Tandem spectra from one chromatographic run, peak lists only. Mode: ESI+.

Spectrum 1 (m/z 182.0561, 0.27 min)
m/z | 118.9214 | 120.0329 | 136.9482 | 139.9656 | 154.9433 | 159.9417 | 159.9689 | 182.0580
INTENSITY | 75 | 50 | 47 | 72 | 61 | 47 | 102 | 999

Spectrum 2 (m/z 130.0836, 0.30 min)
m/z | 82.0615 | 84.0382 | 84.0761 | 105.0678 | 111.0012 | 112.0819 | 130.0833
INTENSITY | 33 | 82 | 329 | 27 | 18 | 30 | 999

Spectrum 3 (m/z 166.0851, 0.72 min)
m/z | 84.9556 | 98.9874 | 103.0513 | 105.0254 | 119.9672 | 120.0787 | 121.0795 | 125.9811 | 128.0184 | 129.0534 | 142.0009 | 143.9957 | 144.0709 | 146.9620 | 149.0615 | 155.0268 | 159.9713 | 162.0035 | 166.0877
INTENSITY | 81 | 34 | 90 | 70 | 50 | 999 | 53 | 104 | 87 | 67 | 84 | 179 | 109 | 87 | 76 | 98 | 53 | 70 | 646

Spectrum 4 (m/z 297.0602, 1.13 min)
m/z | 105.0294 | 119.0272 | 119.0582 | 120.0193 | 129.0123 | 147.0154 | 149.0483 | 187.0351 | 191.0561 | 211.0074 | 219.0574 | 238.0837 | 244.9326 | 251.0569 | 258.0372 | 260.9460 | 261.0526 | 266.0552 | 269.0784 | 274.0086 | 275.0441 | 276.9949 | 280.0485 | 287.9987 | 292.1233 | 293.0011 | 297.0644
INTENSITY | 999 | 81 | 53 | 70 | 39 | 89 | 50 | 53 | 75 | 72 | 67 | 72 | 78 | 159 | 75 | 64 | 33 | 97 | 56 | 56 | 39 | 92 | 64 | 53 | 39 | 58 | 793

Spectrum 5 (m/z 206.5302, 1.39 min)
m/z | 91.0507 | 105.0306 | 116.9931 | 132.9695 | 133.0309 | 145.0404 | 146.9988 | 147.0437 | 147.0971 | 148.0481 | 148.1000 | 149.0653 | 154.0614 | 158.9941 | 164.0240 | 168.9798 | 170.0322 | 171.0557 | 177.0056 | 177.0525 | 178.0532 | 178.9989 | 181.0302 | 181.1007 | 193.0004 | 193.0227 | 200.0238 | 201.1057
INTENSITY | 70 | 999 | 70 | 76 | 79 | 70 | 117 | 200 | 117 | 70 | 73 | 79 | 101 | 140 | 114 | 89 | 98 | 105 | 143 | 159 | 82 | 70 | 67 | 76 | 82 | 105 | 67 | 79

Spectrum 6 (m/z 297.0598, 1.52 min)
m/z | 85.0613 | 87.0391 | 103.0748 | 105.0296 | 124.0583 | 136.0430 | 177.1136 | 235.0936 | 251.1311 | 283.1694 | 288.0042
INTENSITY | 57 | 54 | 86 | 999 | 59 | 64 | 126 | 62 | 37 | 116 | 44

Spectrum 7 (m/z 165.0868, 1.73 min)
m/z | 84.9558 | 118.9425 | 149.8695 | 152.0647 | 165.0866
INTENSITY | 107 | 87 | 107 | 58 | 999

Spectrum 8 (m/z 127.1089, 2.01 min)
m/z | 80.9820 | 84.9524 | 109.0632 | 109.0976 | 110.0924 | 127.1080
INTENSITY | 102 | 91 | 77 | 627 | 63 | 999

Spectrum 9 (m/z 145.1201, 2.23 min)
m/z | 81.0679 | 99.1133 | 109.0979 | 110.0978 | 127.1076 | 136.0311 | 145.1182
INTENSITY | 117 | 48 | 999 | 72 | 169 | 29 | 55

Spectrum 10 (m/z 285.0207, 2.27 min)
m/z | 80.0517 | 108.0399 | 111.9992 | 140.0647 | 155.0670 | 156.0062 | 157.0100 | 158.0075 | 224.0693 | 263.0433 | 285.0235
INTENSITY | 93 | 297 | 59 | 59 | 89 | 999 | 126 | 48 | 111 | 56 | 672

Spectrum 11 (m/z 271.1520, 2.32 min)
m/z | 129.0498 | 144.0673 | 145.0484 | 153.1240 | 161.0544 | 171.0197 | 174.8970 | 179.0656 | 180.1077 | 183.0013 | 183.0662 | 186.0760 | 192.0195 | 199.9049 | 207.0371 | 216.1277 | 220.9612 | 236.1470 | 251.1250 | 252.0863 | 259.0475 | 261.3081 | 265.1024 | 267.0139 | 269.0418 | 269.1116 | 269.1458 | 271.1524
INTENSITY | 32 | 31 | 29 | 25 | 40 | 24 | 39 | 27 | 45 | 32 | 33 | 27 | 35 | 24 | 29 | 35 | 36 | 39 | 21 | 36 | 43 | 36 | 33 | 32 | 32 | 31 | 27 | 999

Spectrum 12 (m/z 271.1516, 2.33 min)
m/z | 110.9728 | 131.0724 | 173.0081 | 173.0562 | 177.0042 | 177.0554 | 185.0330 | 186.9924 | 187.0536 | 187.1090 | 198.0035 | 207.0850 | 208.0646 | 216.0202 | 221.0282 | 221.9814 | 233.0770 | 237.1838 | 245.0048 | 245.0361 | 245.0623 | 246.9795 | 250.0451 | 251.0733 | 252.9895 | 254.9809 | 258.0508 | 263.0317 | 265.0813 | 271.1492
INTENSITY | 47 | 40 | 36 | 36 | 63 | 28 | 38 | 38 | 28 | 32 | 49 | 55 | 40 | 42 | 26 | 47 | 24 | 38 | 53 | 42 | 36 | 75 | 67 | 40 | 38 | 55 | 40 | 38 | 51 | 999

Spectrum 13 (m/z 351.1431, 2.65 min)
m/z | 84.9562 | 126.9985 | 161.0100 | 161.1248 | 169.0840 | 204.0114 | 247.1304 | 248.1311 | 248.1649 | 249.1289 | 261.0679 | 265.1435 | 275.0420 | 287.1570 | 305.1145 | 309.0576 | 313.0602 | 317.0992 | 318.0614 | 319.0698 | 320.0843 | 324.1091 | 327.0725 | 329.1871 | 330.1491 | 337.0381 | 337.1078 | 337.1635 | 338.1711 | 338.2086 | 340.1811 | 340.6675 | 341.0699 | 341.6544 | 348.0835 | 351.1420
INTENSITY | 22 | 76 | 22 | 24 | 30 | 38 | 447 | 41 | 25 | 22 | 38 | 158 | 28 | 22 | 21 | 40 | 32 | 25 | 34 | 25 | 25 | 25 | 86 | 21 | 30 | 24 | 40 | 22 | 23 | 22 | 24 | 37 | 23 | 25 | 26 | 999

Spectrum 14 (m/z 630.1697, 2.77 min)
m/z | 85.0244 | 129.0501 | 147.0655 | 153.0160 | 172.0257 | 177.0522 | 179.0318 | 189.0260 | 219.0487 | 251.0230 | 301.0764 | 303.0839 | 304.0869 | 305.0892 | 325.0693 | 331.0987 | 341.0293 | 344.0204 | 345.0884 | 369.1097 | 377.0546 | 378.0580 | 395.0694 | 413.1271 | 419.0624 | 431.1317 | 449.1445 | 450.1476 | 465.1394 | 466.1409 | 476.1133 | 503.0867 | 557.1598 | 611.1940 | 612.1997 | 630.1697
INTENSITY | 74 | 112 | 80 | 103 | 27 | 127 | 26 | 29 | 30 | 33 | 57 | 999 | 224 | 55 | 37 | 66 | 38 | 26 | 42 | 29 | 114 | 32 | 94 | 36 | 30 | 86 | 205 | 37 | 159 | 36 | 382 | 41 | 31 | 89 | 64 | 320

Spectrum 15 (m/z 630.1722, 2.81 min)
m/z | 85.0254 | 209.0100 | 210.0238 | 229.0401 | 231.0436 | 237.0220 | 245.0565 | 253.0533 | 262.0474 | 286.0453 | 287.0541 | 301.0685 | 301.9353 | 302.0717 | 303.0857 | 304.0881 | 312.9996 | 323.0512 | 327.1749 | 331.0922 | 375.0424 | 377.0565 | 393.0417 | 449.1395 | 450.1571 | 465.1411 | 465.1627 | 475.1039 | 476.1159 | 478.1245 | 493.8425 | 503.1313 | 521.0967 | 611.2030 | 628.6602 | 630.1739
INTENSITY | 94 | 70 | 64 | 66 | 54 | 58 | 70 | 66 | 70 | 102 | 54 | 319 | 110 | 80 | 999 | 88 | 60 | 76 | 54 | 90 | 76 | 159 | 72 | 175 | 78 | 100 | 106 | 108 | 64 | 60 | 64 | 58 | 78 | 128 | 56 | 183

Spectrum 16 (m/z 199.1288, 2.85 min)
m/z | 105.0315 | 109.1008 | 119.0302 | 121.0991 | 129.0554 | 133.9432 | 144.0385 | 146.0293 | 158.9961 | 160.9524 | 161.0977 | 162.0062 | 163.1481 | 171.0178 | 173.1017 | 175.0371 | 177.0346 | 178.0554 | 180.9063 | 181.0008 | 181.1320 | 183.0486 | 186.9511 | 188.9764 | 189.0752 | 199.1302
INTENSITY | 39 | 125 | 99 | 95 | 53 | 79 | 92 | 122 | 95 | 66 | 69 | 62 | 62 | 49 | 99 | 69 | 95 | 115 | 89 | 72 | 72 | 66 | 53 | 62 | 76 | 999

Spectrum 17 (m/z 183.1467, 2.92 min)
m/z | 84.9599 | 90.9718 | 128.9438 | 130.9544 | 135.9404 | 141.9623 | 142.0558 | 142.9596 | 148.9590 | 148.9751 | 149.0132 | 151.9311 | 152.9197 | 156.1347 | 159.0865 | 159.1136 | 159.9689 | 161.0279 | 168.9691 | 173.0844 | 175.0371 | 177.0138 | 177.0554 | 177.9810 | 178.9635 | 181.0727 | 183.1463
INTENSITY | 120 | 120 | 53 | 100 | 86 | 115 | 139 | 134 | 100 | 96 | 139 | 86 | 120 | 999 | 139 | 139 | 454 | 153 | 72 | 62 | 110 | 76 | 110 | 201 | 91 | 134 | 421

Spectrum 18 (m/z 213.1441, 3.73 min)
m/z | 114.0091 | 131.0055 | 131.9211 | 143.9983 | 151.9265 | 155.0783 | 157.0390 | 158.0454 | 163.9827 | 167.0553 | 174.9701 | 177.0116 | 180.0474 | 181.1407 | 186.0093 | 190.9587 | 196.1242 | 208.9617 | 210.0183 | 213.1472
INTENSITY | 88 | 171 | 92 | 102 | 92 | 106 | 120 | 116 | 88 | 88 | 162 | 69 | 139 | 97 | 83 | 134 | 88 | 102 | 97 | 999

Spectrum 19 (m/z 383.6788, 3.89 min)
m/z | 120.0788 | 142.0720 | 156.1068 | 168.0091 | 169.0796 | 195.0982 | 210.1568 | 226.0962 | 231.0421 | 235.1538 | 236.9346 | 249.0591 | 269.1391 | 272.9520 | 277.1203 | 280.0788 | 283.1374 | 307.9778 | 319.1055 | 333.1082 | 339.9961 | 341.1307 | 345.1728 | 349.2421 | 360.6750 | 367.2670 | 368.6822 | 370.1901 | 370.6839 | 374.1072 | 374.6702 | 375.1692 | 383.6752
INTENSITY | 47 | 29 | 45 | 56 | 59 | 38 | 34 | 50 | 52 | 40 | 34 | 57 | 86 | 29 | 25 | 31 | 54 | 40 | 31 | 20 | 29 | 34 | 22 | 34 | 41 | 47 | 102 | 52 | 40 | 27 | 122 | 57 | 999

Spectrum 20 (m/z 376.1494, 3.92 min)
m/z | 130.0618 | 131.0667 | 143.0697 | 153.1257 | 170.0502 | 176.0848 | 197.0483 | 206.0694 | 209.9772 | 210.0786 | 252.9740 | 266.0783 | 269.1389 | 281.1900 | 282.0364 | 293.1035 | 302.9426 | 311.1085 | 312.1154 | 315.0902 | 337.0569 | 341.1282 | 346.1258 | 369.1184 | 374.1613 | 376.1473
INTENSITY | 173 | 21 | 30 | 20 | 31 | 26 | 23 | 33 | 26 | 26 | 31 | 21 | 33 | 27 | 19 | 14 | 27 | 21 | 20 | 19 | 19 | 17 | 30 | 12 | 40 | 999

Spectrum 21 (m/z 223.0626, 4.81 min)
m/z | 97.1015 | 112.9487 | 125.0986 | 127.1115 | 139.0161 | 149.0141 | 150.1983 | 164.9824 | 165.9859 | 166.0072 | 170.0216 | 171.0411 | 174.9520 | 179.9708 | 180.9955 | 182.0781 | 188.0170 | 190.9784 | 193.0038 | 198.9127 | 199.1006 | 200.0819 | 202.0104 | 202.9492 | 204.1377 | 205.9845 | 207.0312 | 209.0109 | 209.0323 | 210.0447 | 215.9856 | 217.0949 | 219.0635 | 220.1125 | 220.9409 | 223.0647
INTENSITY | 115 | 148 | 95 | 82 | 82 | 107 | 140 | 70 | 90 | 107 | 111 | 111 | 95 | 103 | 111 | 99 | 86 | 78 | 86 | 119 | 156 | 107 | 86 | 78 | 111 | 136 | 333 | 82 | 99 | 107 | 127 | 148 | 144 | 90 | 99 | 999

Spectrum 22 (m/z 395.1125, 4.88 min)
m/z | 128.9870 | 351.0891 | 358.2180 | 365.0680 | 366.0654 | 367.0323 | 373.1207 | 379.0753 | 380.0873 | 393.2293 | 393.3857 | 395.1134
INTENSITY | 29 | 38 | 29 | 220 | 49 | 40 | 33 | 27 | 104 | 44 | 20 | 999

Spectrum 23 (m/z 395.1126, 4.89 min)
m/z | 207.0212 | 224.0266 | 365.0617 | 370.1826 | 379.8446 | 393.1993 | 395.1145
INTENSITY | 109 | 41 | 180 | 116 | 49 | 75 | 999

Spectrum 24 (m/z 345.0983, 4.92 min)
m/z | 126.9999 | 130.9933 | 163.0760 | 168.0029 | 169.0124 | 179.0346 | 184.0644 | 214.0660 | 219.8755 | 223.0317 | 236.0168 | 242.1196 | 243.0654 | 255.0401 | 269.0469 | 283.0580 | 284.0700 | 284.1456 | 285.0657 | 287.0564 | 312.0702 | 312.9995 | 313.0712 | 314.0688 | 315.0483 | 318.0928 | 322.0770 | 328.0935 | 329.0634 | 330.0738 | 331.0783 | 332.0740 | 342.0274 | 342.9955 | 343.1204 | 345.0996
INTENSITY | 8 | 11 | 12 | 19 | 10 | 11 | 14 | 11 | 9 | 9 | 9 | 12 | 8 | 13 | 12 | 9 | 61 | 10 | 18 | 16 | 26 | 8 | 26 | 12 | 9 | 14 | 13 | 14 | 10 | 128 | 18 | 8 | 12 | 10 | 353 | 999

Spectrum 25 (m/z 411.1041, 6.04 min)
m/z | 217.9184 | 263.0887 | 268.9621 | 290.0261 | 316.1641 | 318.0012 | 363.0435 | 381.0458 | 390.1157
INTENSITY | 600 | 343 | 542 | 943 | 999 | 514 | 571 | 457 | 400

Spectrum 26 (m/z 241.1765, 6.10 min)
m/z | 81.0255 | 114.9820 | 121.1013 | 130.9964 | 139.0714 | 142.0516 | 151.0045 | 153.0845 | 155.0036 | 158.9578 | 178.8866 | 179.0126 | 183.1372 | 184.1399 | 184.9590 | 188.9994 | 191.0066 | 192.0380 | 194.9868 | 199.9380 | 202.0450 | 206.9253 | 208.0530 | 208.0985 | 211.1144 | 213.1124 | 216.9648 | 217.0365 | 218.8510 | 220.0235 | 221.1513 | 222.0007 | 228.9769 | 237.0296 | 239.0495
INTENSITY | 999 | 69 | 123 | 77 | 474 | 139 | 100 | 347 | 127 | 108 | 93 | 81 | 378 | 93 | 93 | 143 | 104 | 85 | 93 | 81 | 147 | 77 | 135 | 120 | 69 | 112 | 143 | 108 | 73 | 85 | 116 | 127 | 85 | 89 | 81

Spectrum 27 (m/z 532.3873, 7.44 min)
m/z | 89.0568 | 121.0616 | 133.0846 | 147.0778 | 148.0809 | 165.0916 | 175.1133 | 177.1094 | 205.0768 | 209.1166 | 233.1968 | 233.8140 | 247.2086 | 277.2192 | 297.1787 | 303.2256 | 315.9529 | 325.9872 | 337.8765 | 379.3488 | 392.9004 | 403.2311 | 414.9184 | 438.1876 | 491.2753 | 508.2852 | 513.3384 | 515.3638 | 516.3538 | 532.3903
INTENSITY | 80 | 150 | 305 | 103 | 103 | 235 | 103 | 160 | 84 | 66 | 117 | 80 | 108 | 235 | 122 | 98 | 122 | 103 | 80 | 141 | 150 | 202 | 98 | 75 | 169 | 122 | 61 | 563 | 160 | 999

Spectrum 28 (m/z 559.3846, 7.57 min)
m/z | 87.0368 | 89.0556 | 95.0481 | 119.0857 | 121.0625 | 131.0667 | 133.0830 | 135.0778 | 145.0126 | 147.0813 | 151.0874 | 165.0879 | 176.0965 | 177.1111 | 191.1053 | 209.1166 | 221.1369 | 222.1409 | 231.1803 | 233.1897 | 234.1905 | 247.2081 | 259.2052 | 265.1649 | 277.2165 | 278.2180 | 297.1577 | 321.2444 | 341.1967 | 344.1971 | 359.2029 | 427.3039 | 447.2645 | 448.2983 | 453.2344 | 559.3891
INTENSITY | 42 | 194 | 26 | 46 | 192 | 77 | 408 | 45 | 32 | 105 | 30 | 203 | 29 | 116 | 48 | 32 | 215 | 29 | 33 | 317 | 75 | 43 | 63 | 44 | 349 | 62 | 30 | 94 | 35 | 39 | 67 | 43 | 340 | 29 | 30 | 999

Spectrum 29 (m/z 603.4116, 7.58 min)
m/z | 89.0554 | 109.0605 | 119.0452 | 121.0628 | 122.0609 | 131.0680 | 133.0833 | 140.0980 | 163.1186 | 165.0925 | 167.1029 | 175.0954 | 177.1104 | 221.1404 | 233.1873 | 234.1929 | 242.9254 | 246.1611 | 259.2101 | 265.1680 | 269.9626 | 277.2184 | 278.2174 | 288.8607 | 297.1736 | 303.2367 | 321.2375 | 322.1824 | 403.2355 | 411.4440 | 452.9135 | 491.2837 | 492.2906 | 497.3860 | 559.3889 | 603.4149
INTENSITY | 192 | 42 | 35 | 50 | 44 | 54 | 417 | 35 | 77 | 85 | 44 | 104 | 221 | 145 | 190 | 41 | 32 | 35 | 63 | 99 | 33 | 365 | 136 | 40 | 68 | 37 | 121 | 40 | 36 | 33 | 35 | 176 | 36 | 40 | 103 | 999

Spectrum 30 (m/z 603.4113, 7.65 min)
m/z | 89.0558 | 101.0882 | 117.0637 | 121.0578 | 122.0646 | 133.0805 | 147.0782 | 149.0939 | 164.0772 | 166.0879 | 176.0952 | 177.1091 | 178.1113 | 191.1012 | 193.1193 | 195.1197 | 207.1037 | 218.1761 | 219.1273 | 233.1905 | 234.0651 | 234.1925 | 235.2011 | 269.1859 | 277.2175 | 278.2319 | 315.1794 | 323.1863 | 343.6977 | 349.1786 | 411.9156 | 449.0157 | 472.3430 | 491.2831 | 515.3649 | 603.4185
INTENSITY | 158 | 88 | 84 | 312 | 84 | 187 | 81 | 81 | 107 | 107 | 99 | 419 | 151 | 84 | 77 | 95 | 77 | 73 | 73 | 503 | 77 | 107 | 84 | 77 | 334 | 95 | 84 | 165 | 92 | 95 | 99 | 77 | 99 | 298 | 88 | 999

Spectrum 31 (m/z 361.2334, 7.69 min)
m/z | 121.0601 | 174.0827 | 249.1125 | 272.9127 | 303.1118 | 329.2563 | 343.1993 | 356.9476 | 361.2373
INTENSITY | 55 | 125 | 73 | 52 | 78 | 90 | 139 | 61 | 999

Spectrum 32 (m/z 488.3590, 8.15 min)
m/z | 89.0559 | 103.0499 | 119.0387 | 121.0603 | 122.0348 | 133.0639 | 133.0822 | 141.0850 | 165.0896 | 171.0748 | 177.1097 | 209.1159 | 219.1248 | 232.9158 | 233.1483 | 233.1887 | 234.1916 | 236.1362 | 242.9236 | 253.1578 | 271.1646 | 276.9080 | 277.2140 | 342.1239 | 359.2065 | 366.9059 | 384.1634 | 420.9716 | 427.2592 | 435.9179 | 471.2498 | 471.3327 | 471.3801 | 472.3390 | 473.3427 | 488.3619
INTENSITY | 148 | 30 | 42 | 88 | 34 | 37 | 181 | 34 | 146 | 42 | 34 | 106 | 43 | 39 | 40 | 116 | 33 | 39 | 30 | 40 | 51 | 31 | 169 | 46 | 163 | 37 | 36 | 39 | 33 | 31 | 31 | 461 | 45 | 70 | 43 | 999

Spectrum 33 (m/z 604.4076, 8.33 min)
m/z | 89.0535 | 118.0725 | 122.0672 | 123.1180 | 133.0837 | 147.0853 | 150.0697 | 161.0768 | 165.0848 | 175.1132 | 177.1102 | 179.1236 | 209.1140 | 221.1319 | 233.1848 | 255.1643 | 277.2166 | 277.3216 | 278.2134 | 281.1603 | 283.1755 | 284.0896 | 310.1913 | 321.2437 | 324.7700 | 330.8610 | 365.2730 | 470.9480 | 475.2905 | 491.2800 | 495.1220 | 515.4022 | 537.2826 | 559.3889 | 597.3233 | 604.4047
INTENSITY | 30 | 19 | 23 | 29 | 154 | 20 | 25 | 21 | 68 | 29 | 48 | 27 | 27 | 32 | 58 | 32 | 75 | 27 | 23 | 24 | 21 | 24 | 22 | 66 | 28 | 22 | 42 | 23 | 20 | 41 | 23 | 21 | 30 | 65 | 32 | 999

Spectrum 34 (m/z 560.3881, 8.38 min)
m/z | 89.0443 | 121.0621 | 133.0852 | 147.0798 | 164.9197 | 165.0899 | 177.1111 | 199.0947 | 207.0280 | 210.0981 | 210.8826 | 217.1407 | 233.1953 | 234.1833 | 249.1311 | 277.2239 | 278.2243 | 321.2402 | 324.8987 | 346.9612 | 422.8876 | 437.0386 | 447.2634 | 450.9857 | 459.3741 | 472.3413 | 487.0419 | 515.3538 | 553.8779 | 560.3840
INTENSITY | 80 | 63 | 311 | 184 | 117 | 110 | 361 | 50 | 40 | 53 | 90 | 70 | 144 | 67 | 67 | 230 | 50 | 190 | 74 | 80 | 70 | 97 | 53 | 67 | 57 | 53 | 70 | 107 | 74 | 999

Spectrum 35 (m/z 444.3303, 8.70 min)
m/z | 89.0548 | 119.0836 | 121.0578 | 133.0835 | 133.1094 | 144.0797 | 147.0767 | 161.9633 | 162.0188 | 171.0615 | 227.1268 | 229.1280 | 233.1853 | 240.0184 | 240.8749 | 278.2216 | 315.1784 | 315.7217 | 318.9378 | 321.9403 | 336.8597 | 357.2305 | 371.1786 | 389.2164 | 411.3274 | 413.2590 | 427.3076 | 428.3144 | 429.3139 | 430.2624
INTENSITY | 348 | 104 | 257 | 211 | 124 | 116 | 58 | 58 | 66 | 120 | 116 | 108 | 153 | 87 | 46 | 108 | 340 | 58 | 124 | 149 | 100 | 70 | 79 | 116 | 70 | 95 | 999 | 522 | 58 | 87

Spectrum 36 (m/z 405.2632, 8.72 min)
m/z | 292.1201 | 293.1268 | 294.1530 | 300.8451 | 337.3892 | 361.8949 | 371.1661 | 384.9756 | 405.2644
INTENSITY | 29 | 28 | 62 | 19 | 36 | 22 | 36 | 35 | 999

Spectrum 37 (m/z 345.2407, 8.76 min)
m/z | 133.0745 | 134.0881 | 206.1252 | 233.1890 | 304.7570 | 305.2202 | 309.1907 | 309.8646 | 320.1062 | 326.1837 | 327.2009 | 341.8764 | 343.1405 | 343.1983 | 343.6997 | 345.2413
INTENSITY | 97 | 81 | 72 | 81 | 145 | 113 | 137 | 109 | 97 | 97 | 121 | 52 | 145 | 999 | 278 | 951

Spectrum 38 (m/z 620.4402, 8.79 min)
m/z | 87.0374 | 89.0553 | 107.0651 | 113.0552 | 119.0471 | 121.0625 | 121.0980 | 131.0675 | 131.0820 | 133.0837 | 147.0790 | 149.0915 | 159.1139 | 165.0871 | 169.0215 | 175.0940 | 177.1107 | 178.1225 | 191.1092 | 210.1224 | 211.1358 | 221.1344 | 233.1518 | 233.1877 | 247.2025 | 277.2139 | 278.2229 | 309.1897 | 448.3777 | 505.2281 | 598.7132 | 601.0244 | 603.3618 | 603.4167 | 604.4164 | 620.4425
INTENSITY | 18 | 88 | 21 | 15 | 17 | 69 | 21 | 16 | 14 | 108 | 21 | 14 | 20 | 63 | 17 | 14 | 26 | 17 | 69 | 19 | 15 | 17 | 21 | 97 | 15 | 117 | 33 | 33 | 17 | 16 | 22 | 15 | 34 | 192 | 83 | 999

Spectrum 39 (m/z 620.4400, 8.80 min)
m/z | 89.0560 | 90.0596 | 113.1271 | 117.0671 | 119.0493 | 119.0829 | 121.0617 | 122.0684 | 131.0700 | 133.0830 | 134.0860 | 147.0753 | 163.1024 | 165.0882 | 177.1128 | 209.1143 | 233.1905 | 234.1991 | 241.9351 | 253.1423 | 255.1511 | 259.2151 | 265.1585 | 271.1725 | 275.2450 | 277.2168 | 359.2081 | 419.2252 | 442.8171 | 491.2755 | 492.2848 | 559.3915 | 603.4142 | 604.4194 | 605.4218 | 620.4427
INTENSITY | 39 | 9 | 7 | 12 | 10 | 7 | 20 | 8 | 6 | 83 | 6 | 11 | 8 | 11 | 21 | 12 | 72 | 6 | 7 | 8 | 6 | 6 | 13 | 6 | 6 | 58 | 6 | 8 | 8 | 13 | 12 | 7 | 166 | 32 | 12 | 999

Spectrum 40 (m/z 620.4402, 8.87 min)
m/z | 89.0557 | 90.0569 | 107.0753 | 113.1297 | 117.0505 | 121.0609 | 121.0878 | 133.0842 | 135.0755 | 145.0668 | 165.0965 | 167.0946 | 177.1113 | 188.0648 | 199.0930 | 207.1215 | 221.1328 | 233.1898 | 235.1257 | 259.2121 | 277.2119 | 278.2172 | 287.1473 | 321.2439 | 491.2912 | 492.3055 | 534.0251 | 552.8525 | 555.8663 | 568.9265 | 594.8765 | 603.4127 | 604.4169 | 604.4696 | 605.4100 | 620.4418
INTENSITY | 90 | 19 | 17 | 18 | 12 | 64 | 12 | 114 | 15 | 12 | 14 | 12 | 59 | 11 | 12 | 11 | 31 | 136 | 11 | 13 | 79 | 14 | 14 | 18 | 54 | 12 | 13 | 13 | 16 | 12 | 12 | 215 | 76 | 12 | 15 | 999

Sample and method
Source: Citrus sinensis
Instrument: maXis 4G
Extract: ethanol (100%)
Material: leaf
Project: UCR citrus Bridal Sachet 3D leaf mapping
